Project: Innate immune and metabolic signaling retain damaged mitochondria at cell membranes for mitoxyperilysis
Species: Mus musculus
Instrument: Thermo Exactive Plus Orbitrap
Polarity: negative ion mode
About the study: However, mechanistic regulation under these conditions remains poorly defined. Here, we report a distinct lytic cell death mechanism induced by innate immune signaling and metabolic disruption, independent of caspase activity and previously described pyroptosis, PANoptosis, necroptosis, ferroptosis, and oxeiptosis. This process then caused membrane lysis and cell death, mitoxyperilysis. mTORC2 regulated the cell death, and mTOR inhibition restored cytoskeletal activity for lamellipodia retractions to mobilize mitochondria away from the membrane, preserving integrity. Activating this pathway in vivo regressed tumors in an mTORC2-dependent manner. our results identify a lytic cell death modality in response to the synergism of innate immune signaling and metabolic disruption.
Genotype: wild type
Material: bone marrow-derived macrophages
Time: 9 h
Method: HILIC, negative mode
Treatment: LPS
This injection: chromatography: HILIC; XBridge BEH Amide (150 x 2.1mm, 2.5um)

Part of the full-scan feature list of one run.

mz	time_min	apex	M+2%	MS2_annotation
857.523	10.84	1.8e6	-
436.283	10.88	1.1e7	2	C21H43NO6P-
760.517	10.88	6.1e6	8	C40H76NO10P [M-H]-
558.334	10.88	5.7e6	28
859.539	10.88	1.6e6	-
732.484	10.88	1.6e6	-
307.097	10.88	1.2e6	-
861.554	10.92	9.6e6	-	PI 36:2, C45H83O13P [M-H]-
788.548	10.92	6.7e6	11
833.521	10.96	2.0e6	-
556.318	10.96	1.9e6	31
60.017	10.96	1.6e6	-
835.537	11.00	5.4e6	12	PI 34:1, C43H81O13P [M-H]-
530.301	11.04	9.3e6	31
178.051	11.04	5.6e6	-
554.347	11.04	1.2e6	-
480.309	11.08	1.1e7	3
181.051	11.08	2.2e6	-
478.294	11.12	3.0e6	-
452.278	11.20	4.8e6	-	LPE 16:0, C21H44NO7P [M-H]-
188.093	11.20	1.8e6	-
464.315	11.20	1.6e6	-	C23H47NO6P-
462.299	11.24	2.0e6	-
558.334	11.24	1.7e6	27
436.283	11.33	3.3e6	-	C21H43NO6P-
619.291	11.37	3.2e6	-	LPI 20:4, C29H49O12P [M-H]-
190.054	11.41	8.1e6	3	N-acetyl-dl-methionine, C7H13NO3S [M-H]-
597.305	11.41	4.1e6	4	LPI 18:1, C27H51O12P [M-H]-
530.301	11.41	2.9e6	30
480.309	11.45	3.1e6	3
524.299	11.53	4.3e6	4	LPS 18:0, C24H48NO9P [M-H]-
452.278	11.57	1.6e6	-	LPE 16:0, C21H44NO7P [M-H]-
599.320	11.69	1.9e7	5	LPI 18:0, C27H53O12P [M-H]-
99.009	11.69	1.5e6	-
597.305	11.73	5.7e6	-
117.019	11.81	5.1e7	1	C4H5O4-
73.029	11.81	7.8e6	-
454.111	11.81	3.0e6	8
192.034	11.89	3.4e6	4	C6H10NO4S-
571.289	11.89	1.6e6	6	LPI 16:0, C25H49O12P [M-H]-
135.031	11.93	8.1e7	-	C5H3N4O-
171.008	11.93	5.4e6	28	C5H4ClN4O-
279.039	12.05	1.8e8	32
243.062	12.05	3.6e7	1
111.020	12.05	2.8e6	-
172.062	12.05	2.1e6	-
302.066	12.24	3.9e8	33
134.047	12.24	1.8e7	-
221.012	12.24	1.2e7	3
187.042	12.24	1.0e7	1
326.111	12.24	7.5e6	-
303.064	12.24	5.5e6	-
266.089	12.24	5.0e6	-
293.033	12.24	2.7e6	3
364.107	12.24	2.6e6	-
298.990	12.24	2.4e6	4
186.046	12.24	1.9e6	-
305.060	12.24	1.4e6	7
281.054	12.24	1.2e6	30
524.299	12.48	3.2e6	4	LPS 18:0, C24H48NO9P [M-H]-
89.024	12.52	1.5e8	1
162.042	12.56	4.0e6	-
151.026	12.60	3.9e7	-
619.290	12.60	2.2e6	-	LPI 20:4, C29H49O12P [M-H]-
218.103	12.68	5.4e7	1	pantothenic acid, C9H17NO5 [M-H]-
254.080	12.68	2.5e6	31	C9H17NO5 [M+Cl]-
157.037	12.76	2.0e7	-
599.320	12.76	1.1e7	5	LPI 18:0, C27H53O12P [M-H]-
196.073	12.80	1.7e6	-
597.305	12.84	3.3e6	-	LPI 18:1, C27H51O12P [M-H]-
571.289	12.97	1.5e6	5	LPI 16:0, C25H49O12P [M-H]-
164.839	13.13	2.3e6	-
267.073	13.25	2.9e8	1
303.050	13.25	5.7e7	32
135.031	13.25	4.6e6	-
268.071	13.25	3.0e6	-
192.034	13.33	2.5e6	3	C6H10NO4S-
166.836	13.60	1.2e6	-
694.880	13.64	1.5e6	-
174.046	13.72	8.8e6	70
134.865	13.72	8.1e6	-
136.863	13.72	2.2e6	-
327.135	13.76	3.3e6	2
166.834	13.76	1.3e6	-
236.079	14.08	2.2e6	-
130.889	14.16	4.7e6	28
128.892	14.16	4.2e6	-
796.912	14.16	2.8e6	-
203.083	14.20	3.5e6	-	Tryptophan, C11H12N2O2 [M-H]-
164.072	14.24	1.8e7	-
94.925	14.24	3.0e6	-
229.156	14.24	2.0e6	-	C11H21N2O3-
159.845	14.28	2.0e7	-
132.868	14.28	9.4e6	-
146.867	14.28	5.1e6	-
144.870	14.28	4.9e6	-
197.808	14.28	1.6e6	-
148.864	14.28	1.5e6	-
291.944	14.28	1.2e6	71
166.835	14.32	3.4e7	-
161.842	14.32	2.4e7	-
163.839	14.32	1.2e7	-
168.832	14.32	7.9e6	-
165.837	14.32	1.9e6	-
195.811	14.32	1.1e6	-
830.961	14.36	2.1e6	-
166.018	14.40	1.4e6	-
775.907	14.44	1.3e7	-
130.087	14.44	9.4e6	-
256.059	14.44	2.7e6	29
263.097	14.44	2.0e6	-
257.960	14.44	1.4e6	62
817.953	14.48	1.7e6	-
134.866	14.48	1.3e6	-
278.055	14.51	5.1e6	-
280.052	14.51	1.5e6	-
108.902	14.67	1.2e8	-
110.899	14.67	9.2e7	-
112.896	14.67	1.9e7	-
332.697	14.67	1.4e7	-
258.764	14.67	1.2e7	-
334.694	14.67	1.1e7	-
184.832	14.67	9.3e6	-
182.834	14.67	8.0e6	-
256.767	14.67	7.7e6	-
330.700	14.67	7.3e6	-
260.761	14.67	6.9e6	-
336.691	14.67	3.9e6	-
408.626	14.67	3.5e6	-
406.629	14.67	3.5e6	-
482.559	14.67	3.4e6	-
480.562	14.67	3.0e6	-
556.492	14.67	2.8e6	-
186.829	14.67	2.7e6	-
484.556	14.67	2.4e6	-
558.489	14.67	2.1e6	-
410.624	14.67	2.0e6	-
554.495	14.67	1.8e6	-
404.632	14.67	1.6e6	-
262.758	14.67	1.6e6	-
630.426	14.67	1.4e6	-
632.423	14.67	1.3e6	-
560.487	14.67	1.1e6	-
158.847	14.79	1.6e7	-
130.087	14.79	5.0e6	-
256.059	14.79	3.4e6	24
215.033	14.79	2.5e6	34
165.837	14.79	1.9e6	-
162.840	14.83	2.9e8	-
160.842	14.83	2.7e8	-
164.837	14.83	1.4e8	-
166.835	14.83	3.4e7	-
168.832	14.83	8.1e6	-
282.084	14.83	3.0e6	-
166.018	14.83	2.6e6	-
318.061	14.83	1.9e6	-
775.907	14.83	1.7e6	-
61.988	14.87	1.6e6	-
75.008	14.87	1.5e6	-
500.635	14.94	6.7e6	-
388.712	14.94	3.1e6	-
506.626	14.94	3.0e6	-
616.554	14.94	1.8e6	-
734.469	14.94	1.3e6	-
617.553	14.94	1.2e6	-
324.762	14.98	9.6e6	-
560.592	14.98	8.8e6	88
502.632	14.98	8.6e6	71
330.754	14.98	6.3e6	-
558.594	14.98	6.1e6	-
564.585	14.98	4.2e6	-
618.551	14.98	3.6e6	94
794.426	14.98	3.5e6	87
678.508	14.98	2.6e6	65
676.511	14.98	2.3e6	-
498.638	14.98	2.1e6	-
648.529	14.98	2.1e6	-
622.545	14.98	1.9e6	34
556.597	14.98	1.8e6	-
798.420	14.98	1.7e6	-
649.527	14.98	1.6e6	-
647.530	14.98	1.6e6	-
736.466	14.98	1.6e6	77
566.583	14.98	1.5e6	-
650.526	15.06	1.2e6	-
326.759	15.10	2.1e7	-
328.757	15.10	1.6e7	-
274.792	15.10	2.9e6	-
792.429	15.10	2.3e6	-
332.750	15.10	1.5e6	-
92.928	15.13	3.2e8	-
94.925	15.13	2.1e8	-
268.801	15.13	1.1e8	-
270.798	15.13	6.7e7	-
266.804	15.13	6.6e7	-
150.887	15.13	4.0e7	-
152.884	15.13	4.0e7	-
96.922	15.13	3.6e7	-
210.842	15.13	2.7e7	-
272.795	15.13	2.2e7	-
208.845	15.13	2.1e7	-
184.887	15.13	1.6e7	-
212.839	15.13	1.3e7	-
154.881	15.13	1.3e7	-
214.836	15.13	2.1e6	-
140.897	15.13	1.2e6	-
128.035	15.17	1.8e7	-
185.994	15.17	1.5e7	-
350.804	15.17	1.3e7	-
208.931	15.17	1.1e7	25
186.884	15.17	1.1e7	-
352.801	15.17	7.7e6	-
348.807	15.17	7.0e6	-
584.636	15.17	4.9e6	-
582.639	15.17	3.9e6	-
187.991	15.17	3.9e6	-
524.679	15.17	3.5e6	-
642.595	15.17	1.9e6	86
278.829	15.17	1.7e6	-
588.630	15.17	1.6e6	-
818.470	15.17	1.4e6	70
700.555	15.17	1.2e6	84
580.641	15.17	1.2e6	-
292.845	15.21	5.2e7	47
290.848	15.21	3.9e7	-
314.893	15.21	2.6e7	-
316.890	15.21	2.6e7	-
234.887	15.21	1.5e7	-
232.890	15.21	1.5e7	-
372.851	15.21	1.0e7	-
210.038	15.21	8.0e6	-
232.975	15.21	7.7e6	-
174.931	15.21	7.6e6	-
318.887	15.21	7.3e6	-
376.845	15.21	6.3e6	-
490.765	15.21	5.1e6	-
432.807	15.21	4.6e6	-
296.839	15.21	4.6e6	-
176.928	15.21	4.5e6	-
608.680	15.21	4.4e6	-
492.762	15.21	4.2e6	-
236.884	15.21	4.1e6	-
434.804	15.21	3.1e6	-
430.810	15.21	2.9e6	-
102.957	15.21	2.7e6	-
488.768	15.21	2.6e6	-
302.874	15.21	1.5e6	-
378.842	15.21	1.5e6	-
300.877	15.21	1.4e6	-
116.973	15.24	1.3e8	36
338.937	15.24	3.5e7	-
420.940	15.24	2.3e7	61
340.934	15.24	2.2e7	-
198.976	15.24	2.1e7	-
256.934	15.24	1.7e7	-
258.931	15.24	1.2e7	-
502.943	15.24	1.1e7	-
396.896	15.24	8.9e6	-
398.893	15.24	8.8e6	-
504.940	15.24	7.3e6	-
200.973	15.24	6.1e6	-
480.896	15.24	4.5e6	-
478.899	15.24	4.4e6	-
342.931	15.24	3.0e6	-
348.966	15.24	2.1e6	-
424.934	15.24	1.9e6	-
171.028	15.24	1.6e6	-
260.928	15.24	1.5e6	-
430.969	15.24	1.5e6	-
266.963	15.24	1.4e6	-
362.982	15.28	5.4e7	31
280.979	15.28	4.3e7	32
444.985	15.28	3.5e7	32
127.001	15.28	7.1e6	-
291.007	15.28	3.8e6	-
215.033	15.28	3.6e6	-
230.047	15.28	3.3e6	-
123.902	15.28	3.3e6	-
132.868	15.28	2.7e6	-
748.956	15.28	2.2e6	-
148.044	15.28	1.4e6	-
830.958	15.28	1.4e6	79
750.953	15.28	1.3e6	-
134.865	15.28	1.3e6	-
209.004	15.28	1.2e6	-
526.987	15.32	2.5e7	28
608.991	15.32	1.6e7	31
373.011	15.32	4.3e6	-
125.900	15.32	1.7e6	-
314.978	15.32	1.3e6	-
690.997	15.36	1.1e7	32
773.000	15.36	5.1e6	32
855.005	15.36	3.5e6	34
60.017	15.36	1.4e6	-
478.984	15.39	4.4e6	19
455.013	15.39	3.6e6	-
537.016	15.39	3.1e6	-
701.025	15.39	1.5e6	-
387.026	15.47	2.3e8	2
305.023	15.47	2.2e8	1
469.029	15.47	1.7e8	3
551.031	15.47	1.4e8	3
633.037	15.47	8.3e7	-
619.021	15.47	2.1e6	-
396.981	15.47	1.5e6	-
217.119	15.54	1.7e6	-
198.075	15.58	4.7e7	-
362.081	15.58	1.3e7	-
444.084	15.58	1.2e7	2
526.086	15.58	9.6e6	3
608.090	15.58	7.1e6	4
280.078	15.58	6.8e6	-
690.096	15.58	4.9e6	7
772.100	15.58	3.7e6	5
174.030	15.58	2.5e6	-
854.104	15.58	1.8e6	-
255.132	15.58	1.7e6	-
116.072	15.62	2.9e7	-
180.067	15.62	2.5e7	18	Tyrosine, C9H11NO3 [M-H]-
263.068	15.62	7.1e6	-
262.069	15.62	5.7e6	-
448.058	15.62	1.8e6	-
612.066	15.62	1.7e6	-
284.051	15.62	1.6e6	-
530.060	15.62	1.5e6	-
366.055	15.62	1.4e6	-
694.069	15.62	1.2e6	-
124.007	15.66	3.1e8	6
206.010	15.66	8.1e7	4
370.017	15.66	2.8e7	4
452.020	15.66	2.5e7	4
534.022	15.66	2.1e7	3
271.004	15.66	2.1e7	-
616.027	15.66	1.9e7	3
698.031	15.66	1.4e7	3
288.013	15.66	1.3e7	5
780.035	15.66	9.0e6	-
181.966	15.66	5.4e6	-
862.039	15.66	3.2e6	7
435.010	15.66	3.2e6	-
599.016	15.66	2.8e6	-
681.022	15.66	2.6e6	-
763.026	15.66	2.6e6	-
79.957	15.66	2.4e6	-
125.007	15.66	2.1e6	-
427.975	15.66	1.8e6	-
673.987	15.66	1.8e6	-
845.030	15.66	1.6e6	-
509.978	15.66	1.4e6	-
345.972	15.66	1.3e6	-
591.981	15.66	1.3e6	-
183.963	15.66	1.3e6	-
427.074	15.66	1.2e6	-
591.081	15.66	1.2e6	-
353.007	15.66	1.1e6	-
673.084	15.66	1.1e6	-
181.072	15.69	8.7e7	-	C6H14O6 [M-H]-
217.048	15.69	2.3e6	-
196.059	15.81	3.2e6	-
114.056	15.81	2.1e6	-
442.068	15.81	1.2e6	-
524.071	15.81	1.2e6	-
360.065	15.81	1.2e6	-
215.033	15.84	1.4e7	-
143.035	15.84	3.8e6	-
217.030	15.84	3.5e6	-
131.035	15.84	1.9e6	-
321.080	15.84	1.7e6	-
85.029	15.84	1.6e6	-
167.021	15.88	1.4e6	-
715.041	15.96	6.5e7	5
797.045	15.96	2.2e7	6
879.048	15.96	1.1e7	-
179.056	16.03	3.9e7	-
89.024	16.03	2.5e7	-
71.013	16.03	1.4e7	-
113.024	16.03	1.3e7	-
101.024	16.03	8.7e6	-
119.035	16.03	8.4e6	-
161.046	16.03	6.9e6	-
143.035	16.03	4.2e6	-
172.036	16.03	3.5e6	-
153.017	16.03	2.5e6	-
239.077	16.03	2.4e6	-
131.035	16.03	1.4e6	-
149.046	16.03	1.3e6	-
261.059	16.03	1.2e6	-
141.017	16.07	5.2e8	-
224.023	16.07	6.1e6	-
60.017	16.07	1.9e6	-
87.009	16.07	1.5e6	-
635.042	16.11	3.4e6	-
245.043	16.11	3.1e6	-
880.052	16.11	2.6e6	-
893.120	16.18	7.4e6	-
565.104	16.22	4.5e7	4
647.108	16.22	2.8e7	4
729.112	16.22	2.1e7	3
811.116	16.22	1.4e7	5
623.064	16.22	1.4e6	-
